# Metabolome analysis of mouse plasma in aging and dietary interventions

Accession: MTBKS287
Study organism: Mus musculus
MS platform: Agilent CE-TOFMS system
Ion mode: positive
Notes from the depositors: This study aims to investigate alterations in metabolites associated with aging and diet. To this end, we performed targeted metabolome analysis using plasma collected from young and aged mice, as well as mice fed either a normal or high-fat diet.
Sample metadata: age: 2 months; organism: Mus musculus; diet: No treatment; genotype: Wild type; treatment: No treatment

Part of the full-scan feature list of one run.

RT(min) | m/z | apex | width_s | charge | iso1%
25.27 | 66.206 | 9.9e3 | 4 | - | -
25.27 | 66.959 | 3.5e3 | 7 | - | -
25.28 | 66.343 | 6.3e3 | 5 | - | -
25.28 | 66.747 | 4.0e3 | 5 | - | -
25.28 | 93.052 | 2.9e3 | 25 | - | -
25.29 | 67.313 | 2.7e3 | 6 | - | -
25.31 | 66.024 | 8.9e3 | 7 | - | -
25.34 | 66.502 | 5.3e3 | 7 | - | -
25.35 | 165.063 | 4.2e3 | 6 | - | -
25.35 | 164.984 | 2.8e3 | 27 | - | -
25.36 | 162.995 | 4.2e3 | 6 | - | -
25.37 | 66.662 | 4.4e3 | 7 | - | -
25.38 | 151.095 | 3.9e3 | 8 | - | -
25.38 | 67.209 | 3.2e3 | 8 | - | -
25.42 | 66.474 | 5.4e3 | 5 | - | -
25.42 | 117.010 | 2.7e3 | 5 | - | -
25.46 | 67.323 | 2.7e3 | 5 | - | -
25.47 | 66.992 | 3.3e3 | 6 | - | -
25.51 | 165.063 | 5.0e3 | 81 | - | -
25.51 | 68.018 | 4.5e3 | 9 | - | -
25.51 | 151.095 | 3.7e3 | 9 | - | -
25.51 | 84.962 | 3.4e3 | 54 | - | -
25.52 | 153.030 | 7.1e3 | 285 | - | -
25.52 | 162.991 | 5.4e3 | 100 | - | -
25.54 | 107.069 | 4.2e3 | 21 | - | -
25.54 | 64.985 | 2.9e3 | 5 | - | -
25.59 | 66.964 | 3.5e3 | 6 | - | -
25.60 | 107.073 | 3.6e3 | 16 | - | -
25.60 | 135.026 | 2.9e3 | 25 | - | -
25.61 | 64.019 | 3.9e3 | 7 | - | -
25.62 | 66.258 | 7.8e3 | 5 | - | -
25.62 | 68.022 | 3.9e3 | 19 | - | -
25.65 | 67.223 | 3.0e3 | 5 | - | -
25.66 | 66.931 | 3.4e3 | 5 | - | -
25.69 | 68.996 | 5.7e3 | 7 | - | -
25.69 | 87.080 | 3.0e3 | 47 | - | -
25.69 | 297.239 | 2.9e3 | 33 | - | -
25.69 | 68.072 | 2.8e3 | 7 | - | -
25.71 | 116.986 | 4.9e3 | 5 | - | -
25.71 | 66.936 | 3.3e3 | 5 | - | -
25.72 | 55.037 | 1.1e4 | 31 | - | -
25.76 | 151.095 | 3.8e3 | 8 | - | -
25.79 | 66.249 | 8.0e3 | 10 | - | -
25.79 | 425.213 | 7.1e3 | 31 | - | -
25.80 | 93.051 | 2.7e3 | 11 | - | -
25.81 | 68.997 | 5.2e3 | 8 | - | -
25.81 | 97.171 | 4.0e3 | 53 | - | -
25.82 | 67.271 | 2.9e3 | 5 | - | -
25.84 | 67.219 | 2.9e3 | 4 | - | -
25.84 | 83.149 | 2.8e3 | 49 | - | -
25.85 | 66.333 | 6.5e3 | 7 | - | -
25.86 | 151.089 | 4.4e3 | 9 | - | -
25.88 | 66.160 | 1.3e4 | 11 | - | -
25.88 | 66.700 | 4.2e3 | 7 | - | -
25.90 | 66.230 | 8.4e3 | 9 | - | -
25.90 | 413.324 | 4.2e3 | 928 | - | -
25.91 | 107.073 | 3.5e3 | 5 | - | -
25.92 | 66.653 | 4.4e3 | 3 | - | -
25.96 | 83.149 | 2.8e3 | 8 | - | -
25.97 | 66.427 | 5.7e3 | 7 | - | -
25.97 | 135.023 | 2.8e3 | 7 | - | -
25.99 | 66.324 | 6.7e3 | 9 | - | -
26.00 | 68.996 | 5.2e3 | 4 | - | -
26.00 | 68.019 | 4.1e3 | 11 | - | -
26.02 | 66.253 | 7.8e3 | 8 | - | -
26.04 | 69.000 | 5.0e3 | 9 | - | -
26.05 | 97.211 | 2.7e3 | 11 | - | -
26.06 | 67.190 | 3.4e3 | 9 | - | -
26.08 | 151.095 | 3.8e3 | 10 | - | -
26.10 | 66.723 | 4.1e3 | 5 | - | -
26.10 | 151.088 | 4.0e3 | 9 | - | -
26.10 | 67.026 | 3.3e3 | 9 | - | -
26.10 | 135.027 | 2.7e3 | 3 | - | -
26.12 | 64.017 | 4.1e3 | 43 | - | -
26.14 | 66.752 | 3.9e3 | 5 | - | -
26.15 | 457.353 | 3.1e3 | 191 | - | -
26.16 | 66.160 | 1.3e4 | 7 | - | -
26.17 | 116.996 | 5.5e3 | 23 | - | -
26.17 | 251.073 | 3.3e3 | 1803 | - | -
26.19 | 425.220 | 6.7e3 | 10 | - | -
26.20 | 66.756 | 4.0e3 | 7 | - | -
26.20 | 182.033 | 3.1e3 | 71 | - | -
26.22 | 65.977 | 9.1e3 | 6 | - | -
26.22 | 151.095 | 4.2e3 | 5 | - | -
26.22 | 66.672 | 4.2e3 | 4 | - | -
26.24 | 65.888 | 1.0e4 | 6 | - | -
26.24 | 66.992 | 3.2e3 | 5 | - | -
26.24 | 297.239 | 3.0e3 | 20 | - | -
26.25 | 68.019 | 3.9e3 | 14 | - | -
26.26 | 107.072 | 3.9e3 | 47 | - | -
26.27 | 66.319 | 6.9e3 | 7 | - | -
26.28 | 65.944 | 9.9e3 | 11 | - | -
26.30 | 67.030 | 3.2e3 | 4 | - | -
26.30 | 83.149 | 2.8e3 | 12 | - | -
26.31 | 151.089 | 4.2e3 | 33 | - | -
26.34 | 66.484 | 5.4e3 | 7 | - | -
26.34 | 66.799 | 3.6e3 | 5 | - | -
26.37 | 55.037 | 1.1e4 | 35 | - | -
26.37 | 66.516 | 5.0e3 | 6 | - | -
26.40 | 151.095 | 4.1e3 | 6 | - | -
26.40 | 97.202 | 2.7e3 | 8 | - | -
26.41 | 134.997 | 5.1e3 | 11 | - | -
26.41 | 117.010 | 3.0e3 | 6 | - | -
26.41 | 83.149 | 2.8e3 | 8 | - | -
26.41 | 93.052 | 2.7e3 | 15 | - | -
26.42 | 425.213 | 7.0e3 | 14 | - | -
26.42 | 68.020 | 4.2e3 | 19 | - | -
26.45 | 97.211 | 2.7e3 | 5 | - | -
26.46 | 66.253 | 7.6e3 | 5 | - | -
26.46 | 66.851 | 3.6e3 | 7 | - | -
26.47 | 66.785 | 3.9e3 | 5 | - | -
26.47 | 197.229 | 2.7e3 | 29 | - | -
26.48 | 65.916 | 9.9e3 | 6 | - | -
26.49 | 116.996 | 5.7e3 | 13 | - | -
26.52 | 134.997 | 5.0e3 | 7 | - | -
26.54 | 68.075 | 2.8e3 | 7 | - | -
26.55 | 66.615 | 4.5e3 | 7 | - | -
26.55 | 64.020 | 3.3e3 | 6 | - | -
26.56 | 425.220 | 6.7e3 | 18 | - | -
26.60 | 66.907 | 3.3e3 | 4 | - | -
26.64 | 66.230 | 8.1e3 | 4 | - | -
26.64 | 135.002 | 6.3e3 | 5 | - | -
26.64 | 66.681 | 4.1e3 | 6 | - | -
26.64 | 93.050 | 2.7e3 | 49 | - | -
26.65 | 116.996 | 6.1e3 | 6 | - | -
26.66 | 97.211 | 2.7e3 | 10 | - | -
26.67 | 66.502 | 5.5e3 | 5 | - | -
26.68 | 64.018 | 3.4e3 | 13 | - | -
26.69 | 162.995 | 4.1e3 | 4 | - | -
26.71 | 64.980 | 2.8e3 | 8 | - | -
26.72 | 425.213 | 6.7e3 | 5 | - | -
26.76 | 65.911 | 1.0e4 | 5 | - | -
26.76 | 65.986 | 8.9e3 | 3 | - | -
26.77 | 67.247 | 2.7e3 | 5 | - | -
26.79 | 425.220 | 6.7e3 | 7 | - | -
26.81 | 67.025 | 3.3e3 | 12 | - | -
26.82 | 116.996 | 5.6e3 | 8 | - | -
26.84 | 97.171 | 5.7e3 | 57 | - | -
26.84 | 66.832 | 3.7e3 | 8 | - | -
26.84 | 97.212 | 3.6e3 | 4 | - | -
26.84 | 83.149 | 2.8e3 | 19 | - | -
26.85 | 162.990 | 5.4e3 | 24 | - | -
26.85 | 68.023 | 4.3e3 | 21 | - | -
26.85 | 84.962 | 3.6e3 | 59 | - | -
26.86 | 165.063 | 4.4e3 | 9 | - | -
26.86 | 151.095 | 3.7e3 | 13 | - | -
26.88 | 66.160 | 1.3e4 | 7 | - | -
26.88 | 107.073 | 3.9e3 | 28 | - | -
26.88 | 67.181 | 3.4e3 | 6 | - | -
26.89 | 65.996 | 8.7e3 | 5 | - | -
26.90 | 66.474 | 5.8e3 | 9 | - | -
26.94 | 66.024 | 9.0e3 | 5 | - | -
26.94 | 134.997 | 6.3e3 | 10 | - | -
26.95 | 68.019 | 4.2e3 | 5 | - | -
26.95 | 67.233 | 2.9e3 | 5 | - | -
26.97 | 65.818 | 1.2e4 | 9 | - | -
26.97 | 151.095 | 4.2e3 | 9 | - | -
26.99 | 425.220 | 6.6e3 | 6 | - | -
26.99 | 66.559 | 5.1e3 | 8 | - | -
27.02 | 65.893 | 1.0e4 | 5 | - | -
27.02 | 66.728 | 3.9e3 | 5 | - | -
27.02 | 66.851 | 3.6e3 | 4 | - | -
27.04 | 165.059 | 4.3e3 | 3 | - | -
27.04 | 66.752 | 4.0e3 | 5 | - | -
27.05 | 68.016 | 3.9e3 | 5 | - | -
27.06 | 66.028 | 8.8e3 | 5 | - | -
27.06 | 135.002 | 6.1e3 | 5 | - | -
27.06 | 66.832 | 3.6e3 | 5 | - | -
27.07 | 116.986 | 6.3e3 | 11 | - | -
27.09 | 66.253 | 8.0e3 | 15 | - | -
27.10 | 457.346 | 2.6e3 | 6 | - | -
27.11 | 64.017 | 3.8e3 | 43 | - | -
27.14 | 65.939 | 9.9e3 | 11 | - | -
27.14 | 67.228 | 2.8e3 | 4 | - | -
27.15 | 68.021 | 4.1e3 | 4 | - | -
27.16 | 162.995 | 3.6e3 | 4 | - | -
27.18 | 151.089 | 4.1e3 | 6 | - | -
27.18 | 97.173 | 3.9e3 | 4 | - | -
27.18 | 164.984 | 2.7e3 | 43 | - | -
27.20 | 134.997 | 5.3e3 | 10 | - | -
27.20 | 182.038 | 2.6e3 | 6 | - | -
27.26 | 425.213 | 6.7e3 | 7 | - | -
27.26 | 68.023 | 4.0e3 | 8 | - | -
27.27 | 66.884 | 3.5e3 | 3 | - | -
27.27 | 67.021 | 3.2e3 | 5 | - | -
27.32 | 55.037 | 1.1e4 | 53 | - | -
27.35 | 151.089 | 4.0e3 | 7 | - | -
27.36 | 66.389 | 6.1e3 | 5 | - | -
27.37 | 425.220 | 6.2e3 | 3 | - | -
27.38 | 67.162 | 3.7e3 | 5 | - | -
27.40 | 66.160 | 1.3e4 | 8 | - | -
27.40 | 67.181 | 3.4e3 | 5 | - | -
27.40 | 162.995 | 3.2e3 | 6 | - | -
27.45 | 425.213 | 6.5e3 | 11 | - | -
27.45 | 68.019 | 4.1e3 | 6 | - | -
27.45 | 64.979 | 2.9e3 | 14 | - | -
27.45 | 68.075 | 2.8e3 | 5 | - | -
27.45 | 297.239 | 2.8e3 | 19 | - | -
27.46 | 66.578 | 4.8e3 | 5 | - | -
27.46 | 67.162 | 3.9e3 | 5 | - | -
27.47 | 65.808 | 1.3e4 | 7 | - | -
27.49 | 182.033 | 3.1e3 | 59 | - | -
27.50 | 65.827 | 1.2e4 | 7 | - | -
27.50 | 66.324 | 6.8e3 | 6 | - | -
27.50 | 135.002 | 6.1e3 | 6 | - | -
27.50 | 165.063 | 4.6e3 | 33 | - | -
27.52 | 369.295 | 4.3e3 | 11 | - | -
27.52 | 151.089 | 4.3e3 | 26 | - | -
27.52 | 67.219 | 3.0e3 | 9 | - | -
27.54 | 66.375 | 6.2e3 | 5 | - | -
27.54 | 67.200 | 3.3e3 | 4 | - | -
27.55 | 66.804 | 3.7e3 | 4 | - | -
27.56 | 87.081 | 2.7e3 | 47 | - | -
27.57 | 107.073 | 3.8e3 | 14 | - | -
27.58 | 66.418 | 5.8e3 | 5 | - | -
27.59 | 68.021 | 3.8e3 | 7 | - | -
27.60 | 66.024 | 8.8e3 | 7 | - | -
27.60 | 66.738 | 4.0e3 | 5 | - | -
27.64 | 66.888 | 3.5e3 | 6 | - | -
27.65 | 66.705 | 4.1e3 | 5 | - | -
27.67 | 66.841 | 3.6e3 | 7 | - | -
27.68 | 134.997 | 5.7e3 | 13 | - | -
27.68 | 64.016 | 3.6e3 | 10 | - | -
27.68 | 125.039 | 3.0e3 | 199 | - | -
27.69 | 68.017 | 3.9e3 | 6 | - | -
27.70 | 65.996 | 8.9e3 | 5 | - | -
27.70 | 66.752 | 3.9e3 | 5 | - | -
27.71 | 93.052 | 3.1e3 | 53 | - | -
27.72 | 65.968 | 9.3e3 | 4 | - | -
27.72 | 67.162 | 3.6e3 | 6 | - | -
27.72 | 197.224 | 2.9e3 | 7 | - | -
27.72 | 297.246 | 2.7e3 | 12 | - | -
27.74 | 107.069 | 3.5e3 | 8 | - | -
27.76 | 66.879 | 3.6e3 | 5 | - | -
27.77 | 116.986 | 5.3e3 | 19 | - | -
27.77 | 117.007 | 3.1e3 | 6 | - | -
27.79 | 162.991 | 5.3e3 | 11 | - | -
27.79 | 66.559 | 4.9e3 | 5 | - | -
27.79 | 84.962 | 3.3e3 | 65 | - | -
27.80 | 425.213 | 6.5e3 | 8 | - | -
27.80 | 135.002 | 5.9e3 | 3 | - | -
27.80 | 162.995 | 3.8e3 | 5 | - | -
27.81 | 68.020 | 4.1e3 | 11 | - | -
27.82 | 66.917 | 3.4e3 | 7 | - | -
27.84 | 66.234 | 8.1e3 | 5 | - | -
27.86 | 165.059 | 3.9e3 | 8 | - | -
27.87 | 68.998 | 5.7e3 | 111 | - | -
27.87 | 67.209 | 3.0e3 | 5 | - | -
27.87 | 297.239 | 2.9e3 | 13 | - | -
27.88 | 64.018 | 3.6e3 | 15 | - | -
27.89 | 377.330 | 3.4e3 | 95 | - | -
27.95 | 425.220 | 6.8e3 | 13 | - | -
27.95 | 97.171 | 4.8e3 | 62 | - | -
27.95 | 67.271 | 2.8e3 | 5 | - | -
27.95 | 83.149 | 2.8e3 | 59 | - | -
27.97 | 55.037 | 1.1e4 | 33 | - | -
27.97 | 116.986 | 5.6e3 | 6 | - | -
27.97 | 66.521 | 5.2e3 | 7 | - | -
27.98 | 66.230 | 8.4e3 | 14 | - | -
27.98 | 67.304 | 2.7e3 | 4 | - | -
27.99 | 67.238 | 3.0e3 | 5 | - | -
28.02 | 311.254 | 4.9e3 | 155 | - | -
28.02 | 151.095 | 4.1e3 | 11 | - | -
28.05 | 66.822 | 3.6e3 | 3 | - | -
28.06 | 116.996 | 5.7e3 | 27 | - | -
28.06 | 66.625 | 4.7e3 | 4 | - | -
28.07 | 135.002 | 6.2e3 | 5 | - | -
28.08 | 162.991 | 4.7e3 | 28 | 1 | 18
28.08 | 67.021 | 3.4e3 | 6 | - | -
28.09 | 165.063 | 4.5e3 | 32 | - | -
28.11 | 68.018 | 3.8e3 | 5 | - | -
28.14 | 66.024 | 8.9e3 | 10 | - | -
28.14 | 66.865 | 3.5e3 | 5 | - | -
28.17 | 151.088 | 3.8e3 | 7 | - | -
28.18 | 153.030 | 7.1e3 | 136 | - | -
28.20 | 179.027 | 2.7e3 | 311 | - | -
28.21 | 66.907 | 3.5e3 | 4 | - | -
28.24 | 457.353 | 3.1e3 | 77 | - | -
28.26 | 425.220 | 6.7e3 | 13 | - | -
28.30 | 67.365 | 2.8e3 | 4 | - | -
28.31 | 165.063 | 4.8e3 | 8 | - | -
28.31 | 68.019 | 4.0e3 | 4 | - | -
28.31 | 135.027 | 2.6e3 | 5 | - | -
28.32 | 66.399 | 6.1e3 | 5 | - | -
28.35 | 134.997 | 5.2e3 | 22 | - | -
28.37 | 385.291 | 2.7e3 | 17 | - | -
28.38 | 66.230 | 8.1e3 | 6 | - | -
28.40 | 107.072 | 3.9e3 | 41 | - | -
28.41 | 66.160 | 1.3e4 | 7 | - | -
28.41 | 68.022 | 4.1e3 | 5 | - | -
28.42 | 66.747 | 4.0e3 | 6 | - | -
28.44 | 425.220 | 6.7e3 | 17 | - | -
28.44 | 66.437 | 5.8e3 | 4 | - | -
28.44 | 68.076 | 2.8e3 | 5 | - | -
28.45 | 65.799 | 1.2e4 | 3 | - | -
28.45 | 155.031 | 7.4e3 | 42 | - | -
28.47 | 116.986 | 4.3e3 | 3 | - | -
28.47 | 66.936 | 3.2e3 | 9 | - | -
28.49 | 297.239 | 2.7e3 | 15 | - | -
28.50 | 66.474 | 5.2e3 | 3 | - | -
28.55 | 151.089 | 4.2e3 | 14 | - | -
28.55 | 107.069 | 4.0e3 | 16 | - | -
28.55 | 66.893 | 3.4e3 | 7 | - | -
28.57 | 55.037 | 1.1e4 | 27 | - | -
28.58 | 87.079 | 2.8e3 | 19 | - | -
28.60 | 66.964 | 3.4e3 | 7 | - | -
28.61 | 116.996 | 5.3e3 | 13 | - | -
28.61 | 162.995 | 3.4e3 | 7 | - | -
28.62 | 66.502 | 5.2e3 | 8 | - | -
28.62 | 182.033 | 3.2e3 | 74 | - | -
28.62 | 67.304 | 2.8e3 | 4 | - | -
28.64 | 134.997 | 5.0e3 | 9 | - | -
28.65 | 66.160 | 1.3e4 | 5 | - | -
28.65 | 66.029 | 8.8e3 | 4 | - | -
28.66 | 67.181 | 3.5e3 | 6 | - | -
28.68 | 66.206 | 9.5e3 | 5 | - | -
28.68 | 66.418 | 5.9e3 | 9 | - | -
28.70 | 66.182 | 1.3e4 | 5 | - | -
28.71 | 66.024 | 8.5e3 | 5 | - | -
28.71 | 68.019 | 4.4e3 | 13 | - | -
28.75 | 55.037 | 1.1e4 | 13 | - | -
28.75 | 425.220 | 6.2e3 | 7 | - | -
28.75 | 297.239 | 2.8e3 | 14 | - | -
28.76 | 66.728 | 4.0e3 | 5 | - | -
28.78 | 135.027 | 2.9e3 | 12 | - | -
28.79 | 151.095 | 4.0e3 | 21 | - | -
28.82 | 165.063 | 5.0e3 | 38 | - | -
28.82 | 84.962 | 3.7e3 | 32 | - | -
28.85 | 457.353 | 2.8e3 | 19 | - | -
28.86 | 66.954 | 3.3e3 | 9 | - | -
28.89 | 162.995 | 3.7e3 | 5 | - | -
28.89 | 67.011 | 3.2e3 | 7 | - | -
28.89 | 64.984 | 2.6e3 | 5 | - | -
28.92 | 421.354 | 2.8e3 | 1539 | - | -
28.94 | 369.301 | 4.9e3 | 509 | - | -
28.94 | 107.073 | 3.9e3 | 53 | - | -
28.95 | 66.182 | 1.3e4 | 7 | - | -
28.98 | 66.973 | 3.2e3 | 7 | - | -
29.01 | 55.037 | 1.1e4 | 26 | - | -
29.01 | 297.245 | 2.7e3 | 13 | - | -
29.02 | 66.450 | 5.6e3 | 5 | - | -
29.02 | 135.027 | 2.7e3 | 4 | - | -
29.04 | 151.095 | 3.6e3 | 6 | - | -
29.06 | 66.653 | 4.5e3 | 5 | - | -
29.06 | 165.059 | 3.9e3 | 5 | - | -
29.09 | 425.220 | 6.4e3 | 5 | - | -
29.09 | 66.568 | 4.8e3 | 5 | - | -
29.09 | 151.089 | 3.8e3 | 5 | - | -
29.11 | 425.213 | 6.9e3 | 33 | - | -
29.11 | 66.870 | 3.5e3 | 5 | - | -
29.11 | 377.330 | 3.2e3 | 24 | - | -
29.16 | 165.063 | 4.3e3 | 3 | - | -
29.17 | 134.997 | 6.8e3 | 41 | - | -
29.17 | 162.991 | 6.7e3 | 46 | - | -
29.17 | 84.961 | 3.5e3 | 61 | - | -
29.17 | 135.023 | 3.2e3 | 14 | - | -
29.17 | 385.291 | 2.9e3 | 61 | 1 | 27
29.19 | 65.897 | 1.0e4 | 6 | - | -
29.19 | 182.038 | 2.8e3 | 4 | - | -
29.20 | 297.239 | 3.1e3 | 19 | - | -
29.20 | 67.238 | 2.9e3 | 7 | - | -
29.21 | 165.059 | 4.0e3 | 5 | - | -
29.21 | 64.980 | 2.7e3 | 15 | - | -
29.27 | 66.028 | 8.8e3 | 7 | - | -
29.28 | 68.998 | 5.9e3 | 125 | - | -
29.28 | 68.020 | 4.2e3 | 9 | - | -
29.28 | 107.069 | 4.0e3 | 12 | - | -
29.28 | 162.995 | 3.7e3 | 7 | - | -
29.30 | 66.738 | 4.1e3 | 7 | - | -
29.30 | 64.019 | 3.3e3 | 4 | - | -
29.30 | 182.033 | 2.9e3 | 13 | - | -
29.31 | 151.088 | 3.9e3 | 10 | - | -
29.31 | 158.089 | 3.4e3 | 1179 | - | -
29.31 | 68.076 | 2.7e3 | 4 | - | -
29.34 | 66.512 | 5.2e3 | 6 | - | -
29.37 | 135.002 | 5.1e3 | 9 | - | -
29.37 | 66.766 | 3.9e3 | 7 | - | -
29.39 | 165.063 | 4.4e3 | 16 | - | -
29.39 | 67.238 | 2.9e3 | 4 | - | -
29.41 | 116.996 | 5.3e3 | 4 | - | -
29.42 | 65.958 | 9.4e3 | 7 | - | -
29.42 | 66.474 | 5.6e3 | 5 | - | -
29.42 | 151.095 | 3.8e3 | 11 | - | -
29.44 | 55.037 | 1.1e4 | 5 | - | -
29.45 | 297.239 | 2.9e3 | 12 | - | -
29.46 | 182.038 | 3.1e3 | 6 | - | -
29.47 | 97.203 | 2.8e3 | 5 | - | -
29.48 | 67.171 | 3.5e3 | 9 | - | -
29.49 | 65.893 | 1.0e4 | 4 | - | -
29.51 | 93.052 | 2.8e3 | 53 | - | -
29.52 | 116.996 | 4.6e3 | 6 | - | -
29.54 | 425.220 | 6.5e3 | 7 | - | -
29.54 | 107.073 | 3.6e3 | 8 | - | -
29.56 | 66.545 | 5.0e3 | 4 | - | -
29.57 | 66.024 | 9.0e3 | 7 | - | -
29.57 | 151.089 | 4.0e3 | 13 | - | -
29.58 | 355.281 | 6.8e3 | 1045 | - | -
29.58 | 97.172 | 5.3e3 | 57 | - | -
29.58 | 83.149 | 3.1e3 | 41 | - | -
29.59 | 66.277 | 7.7e3 | 4 | - | -
